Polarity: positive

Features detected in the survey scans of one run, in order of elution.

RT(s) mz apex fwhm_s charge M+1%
969 564.555 5.4e1 7 - -
969 634.628 5.2e1 7 - -
969 656.602 2.5e1 5 - -
969 700.678 2.1e1 7 - -
969 245.892 1.4e1 5 - -
969 559.514 1.2e1 5 - -
969 101.511 8.1e0 5 - -
969 536.529 3.7e1 6 - -
969 540.567 3.6e1 5 - -
969 560.521 2.7e1 5 - -
969 661.645 2.4e1 7 - -
969 702.690 2.0e1 5 - -
969 365.104 1.2e1 7 - -
970 552.556 5.8e1 22 - -
970 607.595 4.3e1 8 - -
970 660.647 3.3e1 4 - -
970 549.524 2.7e1 8 - -
970 595.593 2.5e1 5 - -
970 626.581 2.5e1 6 - -
970 601.563 1.8e1 3 - -
970 291.227 1.8e1 4 - -
970 105.961 1.0e1 3 - -
970 250.187 5.2e1 6 - -
970 251.207 3.7e1 3 - -
970 611.640 2.3e1 5 - -
970 404.330 1.5e1 3 - -
970 514.554 1.5e1 3 - -
970 157.087 1.3e1 4 - -
970 170.158 1.0e1 4 - -
970 727.674 9.1e0 5 - -
971 619.606 3.3e1 6 - -
971 644.618 3.3e1 7 - -
971 254.253 2.8e1 3 - -
971 596.616 4.3e1 12 - -
971 621.613 2.7e1 6 - -
971 406.341 2.2e1 6 - -
972 562.536 4.4e1 6 - -
972 553.553 2.9e1 5 - -
972 586.558 2.7e1 5 - -
972 498.516 2.5e1 3 - -
